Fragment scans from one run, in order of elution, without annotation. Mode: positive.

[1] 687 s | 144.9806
++++ (over 70%):
121.9643, 144.9802
++ (10 to 30%):
85.0401, 131.9593
+ (up to 10%):
117.9584, 117.9822, 123.9649, 135.9831

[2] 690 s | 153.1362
++++ (over 70%):
153.1355
++ (10 to 30%):
115.9615
+ (up to 10%):
98.0592, 125.1055

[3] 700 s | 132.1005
++++ (over 70%):
132.0986
+++ (30 to 70%):
86.0974
++ (10 to 30%):
115.9598, 121.9571, 123.9559
+ (up to 10%):
87.1004, 88.0037, 116.9661, 121.0142, 125.9570, 128.1457, 128.9590

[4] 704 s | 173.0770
++++ (over 70%):
173.0738
++ (10 to 30%):
113.1069, 130.0567, 131.0555, 131.0743
+ (up to 10%):
132.1024

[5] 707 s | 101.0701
++++ (over 70%):
101.0686
++ (10 to 30%):
89.0036
+ (up to 10%):
80.9938, 98.0092

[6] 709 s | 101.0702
++++ (over 70%):
101.0696
+ (up to 10%):
98.0060

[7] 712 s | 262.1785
++++ (over 70%):
262.1778
++ (10 to 30%):
133.9727, 161.0943, 175.0954, 189.0914, 192.8692, 202.8945, 203.0928, 205.0865, 238.8745, 244.8779, 251.9112, 253.9110
+ (up to 10%):
194.0111, 236.8574, 246.8468, 255.9000

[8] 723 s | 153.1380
++++ (over 70%):
153.1349
++ (10 to 30%):
85.0465, 98.0501, 112.0156
+ (up to 10%):
108.9835, 111.0871

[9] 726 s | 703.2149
++++ (over 70%):
223.0596, 355.0692, 371.1001
+++ (30 to 70%):
225.0390, 285.0110, 297.0845, 299.0597, 359.0255, 372.1049, 373.0948, 429.0849, 445.1156
++ (10 to 30%):
184.0767, 207.0305, 225.0663, 226.0408, 268.0007, 281.0442, 298.0737, 301.0623, 341.0183, 356.0696, 357.0664, 360.0286, 446.1119, 447.1186, 448.1007, 503.1427, 519.1518, 575.5052, 703.2068
+ (up to 10%):
276.0285, 345.2226, 380.2602, 505.3535, 593.8210

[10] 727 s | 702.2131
++++ (over 70%):
371.0988
+++ (30 to 70%):
223.0608, 299.0616, 355.0671, 372.1012, 445.1175
++ (10 to 30%):
225.0409, 281.0505, 285.0091, 297.0807, 356.0667, 357.0667, 359.0244, 373.0954, 429.0854, 430.0914, 431.0906, 446.1222, 447.1190, 702.2064
+ (up to 10%):
167.0510, 184.0718, 207.0292, 224.0664, 227.0385, 265.0189, 286.8576, 301.0589, 341.0147, 360.0288, 361.0204, 389.1069, 445.0702, 519.1303, 520.1302, 698.9536

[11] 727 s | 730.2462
++++ (over 70%):
727.4739
+++ (30 to 70%):
184.0706, 727.9769, 730.2425
++ (10 to 30%):
503.3088, 580.7435, 706.5056, 727.1294, 728.4845
+ (up to 10%):
165.1684, 185.0781, 187.1064, 195.0067, 204.0805, 256.1204, 272.9871, 276.8244, 277.8270, 284.8583, 300.2539, 313.2692, 327.0534, 361.8636, 371.0397, 371.1010, 445.1310, 487.3246, 653.5883, 702.9163, 704.4909, 712.0211, 725.8401, 726.4837, 727.0549, 728.0893, 728.6578

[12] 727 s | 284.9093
++++ (over 70%):
261.8949
++ (10 to 30%):
90.9750, 167.0720, 168.0552, 175.1012, 185.1237, 222.8646, 228.8735, 232.2141, 233.8987, 235.9057, 243.8801, 245.8789, 263.8827, 279.9007, 281.8953
+ (up to 10%):
82.9427, 116.9670, 118.9681, 133.9780, 186.8720, 192.8711, 199.8955, 206.8875, 210.8824, 212.8783, 220.8694, 221.8649, 231.8665, 251.9114, 256.8897, 262.8915, 278.0362, 283.2697

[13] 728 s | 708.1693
++++ (over 70%):
708.1700
+++ (30 to 70%):
706.1556, 706.4848
++ (10 to 30%):
184.0718, 343.0134, 357.0690
+ (up to 10%):
225.0535, 226.0441, 226.0611, 267.1772, 283.0341, 285.0073, 285.2414, 287.0028, 299.0630, 306.2043, 344.7457, 355.0748, 360.0284, 361.0202, 371.0938, 372.1067, 373.0968, 374.0820, 375.0891, 380.2345, 391.3561, 404.9930, 433.1026, 439.1961, 449.1187, 495.2586, 495.2930, 687.1368, 704.6032, 705.2107

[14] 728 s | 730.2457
++++ (over 70%):
727.4729, 727.9714
+++ (30 to 70%):
184.0706, 728.4761
++ (10 to 30%):
313.2788, 371.0901, 704.9790, 728.1871, 730.2375
+ (up to 10%):
89.1048, 109.0904, 132.9811, 147.0609, 178.9639, 184.8936, 247.0429, 293.1958, 345.7199, 356.0718, 414.4808, 422.0566, 430.0940, 446.1386, 466.3417, 554.5399, 573.3812, 594.4552, 602.5298, 610.6056, 647.6558, 666.5043, 685.5169, 686.4261, 726.8189, 727.1262, 727.3393

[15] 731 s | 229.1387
++++ (over 70%):
229.1393
+++ (30 to 70%):
184.8868
++ (10 to 30%):
80.9480, 147.9514, 163.9644, 211.1384
+ (up to 10%):
78.8966, 96.0901, 141.9843, 150.0962, 181.9743, 186.9481, 186.9746

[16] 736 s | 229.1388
++++ (over 70%):
229.1378
++ (10 to 30%):
149.0697
+ (up to 10%):
116.0703, 119.9787, 128.9599, 133.9667, 147.9484, 162.9092, 173.0665, 184.8904, 186.9829, 189.9989, 190.1156, 204.9545, 219.9892

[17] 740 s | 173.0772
++++ (over 70%):
173.0756
++ (10 to 30%):
130.0592, 133.9293
+ (up to 10%):
114.0521, 131.0422, 151.9428

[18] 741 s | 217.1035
++++ (over 70%):
217.1017
++ (10 to 30%):
80.9486, 174.9548
+ (up to 10%):
90.9800, 130.0860, 133.9233, 135.9242, 151.9407, 200.9405, 209.9720

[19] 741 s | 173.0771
++++ (over 70%):
173.0772
++ (10 to 30%):
87.0441, 130.0303, 133.9304

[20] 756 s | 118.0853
++++ (over 70%):
118.0856
+++ (30 to 70%):
117.9596
+ (up to 10%):
116.9714, 117.0548, 117.9213, 118.1386

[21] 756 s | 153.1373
++++ (over 70%):
153.1380
+ (up to 10%):
110.0737

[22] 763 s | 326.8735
++++ (over 70%):
261.8940
++ (10 to 30%):
90.9753, 116.9671, 208.9085, 238.8797, 243.8688, 245.8763, 251.9127, 260.9137, 261.2129, 263.8916, 279.9030, 284.8056, 284.9071
+ (up to 10%):
120.0542, 215.8635, 215.8881, 217.8754, 220.8704, 226.1790, 228.8902, 229.8545, 253.9072, 265.8825, 281.8895, 282.9268, 284.2923, 286.9059, 316.2142

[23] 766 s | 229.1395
++++ (over 70%):
229.1384
+++ (30 to 70%):
186.9798
++ (10 to 30%):
118.0501, 118.9624, 137.9822, 149.0869, 163.9664, 173.1166, 184.8899, 201.1051
+ (up to 10%):
122.0553, 140.0826, 141.9819, 142.9901, 181.9657, 189.1104

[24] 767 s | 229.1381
++++ (over 70%):
229.1402
++ (10 to 30%):
119.9766, 163.9677
+ (up to 10%):
121.9720, 130.0867, 131.9675, 146.9524, 172.0858, 184.8876, 187.9865

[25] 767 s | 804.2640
++++ (over 70%):
804.2694
+++ (30 to 70%):
184.0705
++ (10 to 30%):
136.9023, 146.0874, 162.9042, 188.1048, 198.9731, 216.1285, 226.9539, 258.1608, 284.9269, 287.1832, 331.2483, 355.0658, 372.1019, 468.0728, 536.9617, 564.4953, 642.6163, 655.3401, 760.5422, 797.8593, 800.1703, 800.5331, 802.3741, 802.5518
+ (up to 10%):
87.0443, 104.1078, 200.1200, 229.1357, 232.0696, 367.3321, 452.2755, 542.1282, 657.0550, 801.8965

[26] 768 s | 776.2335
++++ (over 70%):
299.0612, 355.0658, 371.0986
+++ (30 to 70%):
184.0719, 207.0298, 223.0628, 225.0396, 281.0509, 285.0072, 297.0802, 357.0656, 359.0249, 372.0976, 373.0968, 429.0901, 445.1179, 446.1222, 776.2357
++ (10 to 30%):
149.0429, 167.0485, 188.0870, 224.0620, 239.0937, 266.9912, 282.0499, 286.0072, 298.0733, 300.0588, 356.0674, 361.0230, 389.1055, 430.0909, 447.1123, 503.0989, 504.1097
+ (up to 10%):
147.0690

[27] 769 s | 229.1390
++++ (over 70%):
229.1390
++ (10 to 30%):
184.8861, 204.0947
+ (up to 10%):
90.9754, 104.9901, 143.9878, 148.0863, 149.0827, 163.9555, 185.9796, 187.9844, 190.8913, 221.9838

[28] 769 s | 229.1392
++++ (over 70%):
229.1385
++ (10 to 30%):
148.0871, 161.0017, 184.8934
+ (up to 10%):
120.9765, 123.0762, 129.9688, 133.9690, 145.9522, 162.9075, 163.9709, 182.9595, 184.8705, 190.1330, 209.0049, 211.1260, 227.1263

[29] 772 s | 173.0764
++++ (over 70%):
173.0776
++ (10 to 30%):
130.0616, 133.9316

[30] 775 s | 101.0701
++++ (over 70%):
101.0703
+ (up to 10%):
89.0030, 98.0061

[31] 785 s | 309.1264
++++ (over 70%):
309.1261
++ (10 to 30%):
184.8855, 195.0931, 221.1480, 242.8467, 245.2142, 266.7545, 306.9270, 307.2566
+ (up to 10%):
80.9491, 90.9780, 107.0922, 130.9928, 142.8954, 163.0718, 172.9753, 211.1342, 236.1286, 238.9582, 243.8525, 251.1196, 252.1301, 262.8719, 263.1847, 305.0272, 307.0714, 307.1034

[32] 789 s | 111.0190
++++ (over 70%):
97.0103, 109.0185
+++ (30 to 70%):
88.0042, 89.0012, 91.0073, 98.0065, 106.0139

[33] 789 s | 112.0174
++++ (over 70%):
78.9994, 88.0056, 88.9998, 97.0087, 106.0123
+++ (30 to 70%):
98.0044, 98.0876, 106.0429, 107.0092, 109.0153
++ (10 to 30%):
100.0077

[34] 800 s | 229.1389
++++ (over 70%):
229.1405
++ (10 to 30%):
142.9858, 161.0053
+ (up to 10%):
80.9484, 113.0756, 116.9518, 117.9539, 160.1076, 173.1035, 175.9937, 183.0811, 184.8825

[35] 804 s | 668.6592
++++ (over 70%):
668.6495
+++ (30 to 70%):
650.6368
++ (10 to 30%):
265.2488, 282.2701, 298.3083, 300.2869, 318.2999, 583.3976, 632.6255, 651.6445, 652.6489, 665.9639, 666.2043, 666.4568
+ (up to 10%):
130.0282, 158.9676, 247.2443, 254.2760, 259.0483, 264.2683, 266.2832, 283.2869, 284.2822, 320.2659, 412.3624, 421.3281, 438.4235, 570.3053, 578.8297, 587.3929, 650.5650, 663.2834, 665.4429, 666.6801, 666.9037, 667.1093

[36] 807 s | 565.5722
++++ (over 70%):
565.5695
+++ (30 to 70%):
282.2779, 310.3088
++ (10 to 30%):
281.2934, 283.2775, 309.3130, 309.3352, 311.3150, 327.3358
+ (up to 10%):
101.0694, 209.0805, 235.7532, 249.2115, 264.1069, 275.1606, 281.2394, 284.2651, 284.2948, 291.1423, 299.2740, 299.2984, 300.3143, 308.2630, 328.3359, 330.8474, 341.3082, 350.8324, 353.8131, 379.0042, 443.1753, 467.4674, 498.2504, 503.3123, 518.0261, 563.3932, 563.5138

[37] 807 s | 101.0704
++++ (over 70%):
101.0696
+ (up to 10%):
98.0094

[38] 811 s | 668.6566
++++ (over 70%):
668.6608
+++ (30 to 70%):
300.2869
++ (10 to 30%):
149.1282, 264.2446, 264.2665, 282.2764, 328.3259, 368.3795, 565.5756, 590.0598, 650.6071, 650.6570, 651.6550, 652.6467, 665.9580, 666.2169, 666.7192, 666.9549
+ (up to 10%):
117.0901, 123.1114, 148.9736, 177.1029, 202.0990, 220.9439, 260.2217, 265.2616, 271.2350, 280.2607, 292.2988, 340.9107, 369.3917, 632.6245, 642.5679, 651.8801, 666.0173, 666.4668

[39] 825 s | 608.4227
++++ (over 70%):
608.4212
+ (up to 10%):
80.9466, 226.8662, 227.0486, 242.9370, 268.2840, 268.2957, 270.3033, 270.9503, 282.2754, 299.3032, 300.2903, 309.3284, 310.3218, 312.9418, 340.3474, 348.2477, 371.1587, 395.9006, 453.3439, 508.3190, 526.8928, 546.3054, 562.4376, 565.5571, 566.5731, 589.3344, 591.6219, 594.5787, 597.4397, 605.3127, 605.4055, 605.4417, 605.5007, 606.3026, 606.6257

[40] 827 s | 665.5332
++++ (over 70%):
665.5349
+ (up to 10%):
87.0425, 90.9784, 99.0768, 115.9574, 136.0552, 228.9591, 235.1605, 282.2814, 326.8704, 334.9987, 423.7845, 433.9048, 436.6980, 450.7387, 465.2188, 468.3105, 500.7275, 526.3453, 578.0366, 597.0389, 621.4203, 635.1036, 648.1039, 651.9374, 662.4204, 662.4564, 663.4210, 663.4770

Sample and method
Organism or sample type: Mus musculus
Mass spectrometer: maXis
Preparation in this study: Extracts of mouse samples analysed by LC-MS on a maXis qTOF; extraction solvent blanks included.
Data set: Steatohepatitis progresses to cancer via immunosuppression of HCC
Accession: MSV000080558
